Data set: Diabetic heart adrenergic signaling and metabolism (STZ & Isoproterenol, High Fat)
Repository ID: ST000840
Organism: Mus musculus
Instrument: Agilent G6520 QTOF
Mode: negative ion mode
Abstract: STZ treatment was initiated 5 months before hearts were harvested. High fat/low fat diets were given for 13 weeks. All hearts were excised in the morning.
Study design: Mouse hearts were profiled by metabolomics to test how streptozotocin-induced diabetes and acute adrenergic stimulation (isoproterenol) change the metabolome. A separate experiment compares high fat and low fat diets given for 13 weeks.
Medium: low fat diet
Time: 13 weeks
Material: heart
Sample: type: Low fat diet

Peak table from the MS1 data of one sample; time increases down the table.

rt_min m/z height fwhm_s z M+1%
1.66 288.053 7.4e2 9 - -
1.68 325.008 3.0e3 8 - -
1.68 249.024 1.6e3 12 - -
1.68 331.090 1.1e3 7 - -
1.68 470.232 1.0e3 9 - -
1.68 276.039 9.7e2 7 - -
1.68 162.829 8.4e2 17 - -
1.68 486.232 7.8e2 8 - -
1.68 341.014 7.7e2 6 - -
1.69 116.957 1.4e3 29 - -
1.69 208.922 1.3e3 12 - -
1.69 470.236 1.3e3 7 - -
1.69 275.092 1.0e3 13 - -
1.69 389.110 9.7e2 8 - -
1.69 372.117 7.9e2 6 - -
1.71 232.912 3.1e3 11 - -
1.71 327.009 1.1e3 9 - -
1.71 198.942 9.9e2 39 - -
1.71 160.831 8.1e2 15 - -
1.73 286.894 1.3e3 9 - -
1.73 180.916 9.0e2 9 - -
1.73 411.119 8.3e2 7 - -
1.76 141.007 2.8e3 15 - -
1.76 188.927 2.4e3 13 - -
1.76 355.092 1.8e3 12 - -
1.76 246.884 8.8e2 15 - -
1.78 357.091 9.7e2 10 - -
1.79 197.796 1.8e3 11 - -
1.79 195.799 1.3e3 14 - -
1.79 199.793 1.1e3 16 - -
1.79 444.207 7.4e2 14 - -
1.81 417.053 1.3e3 8 - -
1.81 497.221 1.1e3 9 - -
1.81 545.249 7.6e2 7 - -
1.82 600.487 2.1e3 14 - -
1.82 417.059 1.4e3 10 - -
1.84 431.198 3.3e3 10 - -
1.84 675.450 2.3e3 16 1 48
1.84 491.214 2.0e3 10 - -
1.84 537.237 1.2e3 9 - -
1.84 625.306 1.1e3 14 - -
1.84 680.540 1.0e3 5 - -
1.84 486.237 9.4e2 7 - -
1.84 527.255 8.9e2 8 - -
1.86 517.198 3.4e3 17 - -
1.86 508.237 3.4e3 19 - -
1.86 521.254 3.3e3 25 - -
1.86 523.268 2.7e3 35 - -
1.86 601.306 2.6e3 23 - -
1.86 519.237 2.5e3 14 - -
1.86 455.199 2.3e3 19 - -
1.86 479.198 2.1e3 7 - -
1.86 509.244 1.9e3 10 - -
1.86 468.225 1.8e3 22 - -
1.86 471.215 1.3e3 22 - -
1.86 585.176 1.1e3 14 - -
1.86 432.207 9.2e2 5 - -
1.86 561.185 8.9e2 7 - -
1.86 624.300 8.3e2 13 - -
1.86 892.571 7.4e2 12 - -
1.87 494.296 3.8e3 19 1 50
1.87 495.209 3.2e3 12 - -
1.87 493.197 3.1e3 22 - -
1.87 515.213 2.6e3 18 - -
1.87 576.304 2.3e3 23 - -
1.87 568.312 2.3e3 16 - -
1.87 507.298 2.2e3 18 - -
1.87 467.185 2.0e3 13 - -
1.87 547.271 1.8e3 18 - -
1.87 540.296 1.6e3 6 - -
1.87 612.288 1.5e3 11 1 52
1.87 603.934 1.5e3 29 - -
1.87 593.308 1.3e3 8 - -
1.87 573.287 1.1e3 20 - -
1.89 463.275 3.1e3 11 - -
1.89 529.274 2.7e3 16 - -
1.89 655.533 2.6e3 14 - -
1.89 460.239 2.4e3 16 - -
1.89 976.531 2.2e3 16 1 55
1.89 503.202 2.0e3 17 - -
1.89 539.207 1.8e3 11 - -
1.89 1000.531 1.7e3 13 - -
1.89 474.206 1.6e3 9 - -
1.89 447.178 1.6e3 16 - -
1.89 449.157 1.4e3 11 - -
1.89 621.296 1.3e3 11 - -
1.89 465.236 1.3e3 7 - -
1.89 608.326 1.2e3 22 - -
1.89 590.274 1.2e3 7 - -
1.89 952.533 1.2e3 14 - -
1.89 510.245 1.0e3 13 - -
1.89 496.225 1.0e3 11 - -
1.89 1062.537 9.0e2 6 - -
1.89 1025.553 9.0e2 8 - -
1.89 928.534 9.0e2 8 - -
1.89 930.542 8.2e2 7 - -
1.89 502.256 8.0e2 15 - -
1.89 159.073 7.4e2 4 - -
1.91 550.289 3.1e3 19 - -
1.91 508.311 2.4e3 17 - -
1.91 514.209 2.0e3 18 - -
1.91 485.258 1.9e3 6 - -
1.91 491.205 1.8e3 14 - -
1.91 535.195 1.5e3 17 - -
1.91 1002.545 1.5e3 15 1 62
1.91 1048.532 1.4e3 16 - -
1.91 1169.600 1.4e3 15 - -
1.91 564.301 1.2e3 13 - -
1.91 978.546 1.2e3 13 - -
1.91 299.260 1.2e3 13 - -
1.91 1024.529 1.2e3 17 - -
1.91 514.282 1.1e3 6 - -
1.91 538.292 1.1e3 15 - -
1.91 488.254 1.1e3 7 - -
1.91 572.280 1.1e3 19 - -
1.91 561.301 1.0e3 8 - -
1.91 990.547 9.2e2 9 - -
1.91 635.189 8.7e2 5 - -
1.91 1049.561 8.2e2 9 1 103
1.91 423.230 8.2e2 10 - -
1.92 157.113 3.7e3 16 - -
1.92 574.291 3.3e3 18 - -
1.92 631.319 3.2e3 20 1 52
1.92 549.278 2.4e3 19 - -
1.92 489.212 2.3e3 20 - -
1.92 520.313 2.2e3 11 - -
1.92 509.235 2.1e3 18 - -
1.92 560.307 2.0e3 24 - -
1.92 703.470 1.7e3 9 - -
1.92 539.325 1.6e3 16 - -
1.92 591.301 1.4e3 19 - -
1.92 652.525 1.4e3 14 - -
1.92 487.193 1.3e3 12 - -
1.92 1121.603 1.3e3 16 1 75
1.92 1097.596 1.3e3 16 1 70
1.92 180.009 1.3e3 13 - -
1.92 593.316 1.2e3 15 - -
1.92 524.269 1.1e3 13 - -
1.92 618.307 1.1e3 6 - -
1.92 562.268 1.1e3 20 - -
1.92 357.916 9.6e2 16 - -
1.92 526.276 8.3e2 8 - -
1.92 146.019 7.8e2 13 - -
1.94 431.201 3.5e3 10 1 27
1.94 542.301 3.1e3 21 - -
1.94 581.934 2.8e3 19 - -
1.94 596.280 2.5e3 17 - -
1.94 479.188 1.9e3 5 - -
1.94 539.318 1.7e3 10 - -
1.94 479.278 1.5e3 9 - -
1.94 1145.604 1.4e3 18 - -
1.94 525.268 1.1e3 11 - -
1.94 350.287 9.8e2 11 - -
1.94 527.266 9.5e2 16 - -
1.94 352.302 8.8e2 12 - -
1.94 1147.612 8.3e2 7 - -
1.96 585.325 3.8e3 17 - -
1.96 518.296 2.5e3 9 - -
1.96 443.311 2.1e3 16 - -
1.96 308.271 1.7e3 14 - -
1.96 653.479 1.7e3 8 - -
1.96 693.943 1.0e3 21 - -
1.96 564.515 9.8e2 9 - -
1.96 316.082 7.4e2 11 - -
1.97 462.266 2.6e3 14 - -
1.97 265.238 2.4e3 14 - -
1.97 662.261 2.1e3 12 - -
1.97 341.200 1.8e3 10 - -
1.97 513.304 1.7e3 12 - -
1.97 295.245 1.7e3 11 - -
1.97 394.248 1.7e3 16 - -
1.97 487.283 1.5e3 10 - -
1.97 441.268 1.4e3 15 - -
1.97 570.314 1.2e3 16 - -
1.97 325.278 1.1e3 10 - -
1.97 594.306 1.1e3 11 - -
1.97 621.305 1.1e3 8 - -
1.97 569.332 9.6e2 8 - -
1.97 642.317 9.4e2 9 - -
1.97 115.032 9.3e2 13 - -
1.97 145.040 7.6e2 5 - -
1.99 307.247 3.7e3 17 - -
1.99 541.339 3.0e3 8 - -
1.99 439.252 2.0e3 8 - -
1.99 553.182 1.8e3 16 - -
1.99 319.121 9.9e2 12 - -
1.99 663.283 9.2e2 16 - -
1.99 498.215 9.2e2 14 - -
1.99 1171.603 9.2e2 15 - -
1.99 118.896 8.6e2 10 - -
1.99 728.512 8.3e2 5 - -
1.99 803.543 7.4e2 7 - -
2.01 144.036 3.8e3 16 - -
2.01 265.096 2.0e3 16 - -
2.01 306.235 2.0e3 16 - -
2.01 146.072 1.7e3 19 - -
2.01 405.278 1.4e3 11 - -
2.01 586.323 1.3e3 17 - -
2.01 515.317 1.3e3 14 - -
2.01 635.588 1.2e3 12 - -
2.01 223.154 1.1e3 7 - -
2.01 429.266 1.1e3 12 - -
2.01 153.081 1.1e3 11 - -
2.01 117.035 1.1e3 11 - -
2.01 333.258 1.0e3 12 - -
2.02 324.274 3.4e3 16 - -
2.02 163.052 2.3e3 24 - -
2.02 237.173 2.3e3 11 - -
2.02 277.199 2.1e3 17 - -
2.02 345.265 1.8e3 12 - -
2.02 485.268 1.7e3 8 - -
2.02 313.292 1.6e3 18 - -
2.02 217.105 1.4e3 17 - -
2.02 382.276 1.3e3 15 - -
2.02 455.296 1.2e3 13 - -
2.02 85.023 1.2e3 14 - -
2.02 366.318 1.1e3 10 - -
2.02 237.086 8.7e2 8 - -
2.02 1122.609 7.5e2 10 - -
2.04 93.028 2.6e3 14 - -
2.04 279.111 2.2e3 11 - -
2.04 683.560 1.9e3 15 - -
2.04 345.262 1.8e3 13 - -
2.04 539.217 1.7e3 4 - -
2.04 479.179 1.6e3 6 - -
2.04 563.526 1.0e3 10 - -
2.04 573.278 7.4e2 14 - -
2.06 662.256 2.3e3 9 - -
2.06 123.004 2.2e3 16 - -
2.06 403.286 1.8e3 7 - -
2.06 299.025 1.6e3 13 - -
2.06 296.246 1.3e3 8 - -
2.06 418.292 1.3e3 5 - -
2.06 199.087 1.0e3 8 - -
2.06 774.752 9.1e2 4 - -
2.06 250.075 8.5e2 12 - -
2.06 386.301 7.6e2 13 - -
2.07 578.526 2.2e3 7 - -
2.07 297.247 1.6e3 6 - -
2.07 793.276 1.3e3 14 - -
2.07 315.271 1.0e3 14 - -
2.07 145.042 9.4e2 5 - -
2.09 599.209 3.7e3 7 1 54
2.09 267.252 3.6e3 10 - -
2.09 285.087 3.1e3 18 - -
2.09 660.236 2.7e3 21 - -
2.09 211.069 2.6e3 15 - -
2.09 634.588 2.4e3 14 1 47
2.09 225.012 1.6e3 15 - -
2.09 636.236 1.2e3 13 - -
2.09 112.043 9.8e2 13 - -
2.11 706.603 3.5e3 6 - -
2.11 648.602 3.3e3 10 1 39
2.11 149.000 3.2e3 9 - -
2.11 473.362 2.7e3 12 - -
2.11 477.332 2.3e3 8 - -
2.11 699.493 2.2e3 18 - -
2.11 371.050 2.0e3 14 - -
2.11 708.613 1.9e3 11 - -
2.11 343.301 1.6e3 11 - -
2.11 91.015 1.6e3 11 - -
2.11 359.102 1.6e3 14 - -
2.11 694.605 1.3e3 8 - -
2.11 404.289 1.0e3 9 - -
2.11 372.049 8.9e2 8 - -
2.12 108.989 2.6e3 23 - -
2.12 529.286 1.7e3 4 - -
2.12 715.559 1.2e3 14 - -
2.14 777.523 3.8e3 9 1 43
2.14 716.499 3.5e3 11 - -
2.14 802.544 3.1e3 9 - -
2.14 742.513 2.8e3 6 - -
2.14 820.568 2.8e3 9 1 81
2.14 717.500 2.7e3 17 - -
2.14 800.533 2.6e3 10 1 53
2.14 750.517 2.5e3 9 - -
2.14 844.537 2.4e3 8 - -
2.14 832.475 2.3e3 11 - -
2.14 795.544 1.8e3 7 - -
2.14 599.502 1.5e3 8 - -
2.14 773.556 1.4e3 10 - -
2.14 818.572 1.2e3 11 - -
2.14 863.541 1.2e3 11 - -
2.14 812.514 1.1e3 4 - -
2.14 360.244 8.0e2 9 - -
2.16 652.502 3.7e3 6 - -
2.16 727.490 3.6e3 4 - -
2.16 601.443 3.3e3 6 - -
2.16 872.562 3.3e3 9 1 56
2.16 850.580 3.3e3 9 1 62
2.16 447.306 3.0e3 11 1 31
2.16 835.610 2.9e3 8 - -
2.16 1163.220 2.8e3 10 1 106
2.16 575.305 2.6e3 14 - -
2.16 819.582 2.4e3 8 - -
2.16 423.290 2.2e3 7 - -
2.16 509.337 2.0e3 7 - -
2.16 449.155 1.8e3 11 - -
2.16 804.539 1.8e3 11 1 56
2.16 845.555 1.7e3 10 - -
2.16 793.136 1.7e3 8 1 71
2.16 807.575 1.6e3 10 1 81
2.16 243.049 1.5e3 16 - -
2.16 377.262 1.4e3 12 - -
2.16 871.550 1.3e3 9 - -
2.16 362.261 1.3e3 21 - -
2.16 937.970 1.0e3 10 - -
2.16 744.526 9.6e2 13 - -
2.16 451.155 8.8e2 8 - -
2.16 941.170 8.3e2 5 - -
2.17 419.274 3.3e3 6 1 38
2.17 603.460 2.9e3 6 - -
2.17 753.521 2.8e3 17 1 65
2.17 702.574 2.3e3 15 - -
2.17 587.378 1.5e3 4 - -
2.17 943.167 1.0e3 6 - -
2.17 739.305 8.3e2 5 - -
2.17 780.532 8.1e2 12 - -
2.17 497.303 8.0e2 5 - -
2.17 273.060 7.6e2 9 - -
2.17 525.274 7.4e2 13 - -
2.19 445.347 2.4e3 7 - -
2.19 691.475 1.7e3 7 - -
2.19 281.023 1.6e3 12 - -
2.19 799.535 1.5e3 12 - -
2.19 185.011 1.3e3 13 - -
2.19 547.278 1.2e3 20 - -
2.19 263.028 8.4e2 12 - -
2.21 689.471 2.5e3 8 - -
2.21 751.534 2.4e3 17 1 51
2.21 709.524 2.0e3 15 - -
2.21 698.578 1.6e3 14 - -
2.21 827.540 1.4e3 10 1 68
2.21 435.305 1.4e3 9 - -
2.21 613.395 1.3e3 10 - -
2.21 1017.186 1.1e3 13 1 83
2.21 761.545 9.0e2 10 - -
2.22 549.286 2.3e3 17 - -
2.22 935.582 2.1e3 10 1 62
2.22 690.479 1.8e3 9 - -
2.22 547.271 1.0e3 17 - -
2.22 807.565 9.4e2 8 - -
2.22 1016.184 7.8e2 11 - -
2.24 708.512 1.5e3 12 - -
2.24 689.567 1.4e3 14 - -
2.24 690.560 1.2e3 6 - -
2.24 735.530 1.1e3 10 - -
2.24 120.030 1.1e3 29 - -
2.24 779.518 9.3e2 11 - -
2.26 1122.663 2.0e3 9 1 82
2.26 737.310 1.3e3 12 1 66
2.26 737.531 1.1e3 15 - -
2.26 465.191 8.5e2 10 - -
2.26 863.913 8.1e2 8 - -
2.26 745.899 7.6e2 12 - -
2.26 499.318 7.5e2 6 - -
2.26 631.960 7.4e2 8 - -
2.27 136.883 2.9e3 13 - -
2.27 991.915 2.4e3 16 1 26
2.27 497.319 2.3e3 8 - -
2.27 449.317 2.3e3 11 - -
2.27 938.958 1.2e3 20 - -
2.27 877.910 1.1e3 5 - -
2.29 841.936 3.8e3 17 1 21
2.29 688.571 2.8e3 15 - -
2.29 700.572 2.4e3 14 - -
2.29 1112.946 2.1e3 17 - -
2.29 711.913 2.1e3 15 - -
2.29 696.576 1.4e3 14 - -
2.29 757.523 1.2e3 13 - -
2.29 475.335 1.1e3 7 - -
2.29 135.885 9.5e2 9 - -
2.29 736.536 9.4e2 11 - -
2.29 615.875 8.8e2 13 - -
2.29 859.895 8.4e2 11 - -
2.29 591.312 8.4e2 10 - -
2.31 1091.201 2.4e3 14 1 86
2.31 669.542 2.2e3 15 - -
2.31 1159.951 2.2e3 15 - -
2.31 123.999 2.1e3 14 - -
2.31 635.383 1.0e3 10 - -
2.31 824.948 1.0e3 14 - -
2.31 759.535 9.7e2 12 1 68
2.32 646.542 3.5e3 7 1 51
2.32 635.184 2.4e3 15 - -
2.32 1121.980 1.7e3 19 - -
2.32 719.502 1.0e3 13 - -
2.34 674.558 2.1e3 12 - -
2.34 1089.204 1.9e3 13 1 98
2.34 662.478 1.8e3 6 - -
2.34 666.538 1.7e3 6 - -
2.34 663.474 1.6e3 8 - -
2.34 691.947 1.3e3 17 - -
2.34 383.050 8.9e2 6 - -
2.34 517.132 8.2e2 9 - -
2.34 516.133 7.4e2 8 - -
2.36 93.028 3.0e3 9 - -
2.36 633.381 2.5e3 9 1 40
2.36 357.093 1.8e3 8 - -
2.36 369.223 1.7e3 4 - -
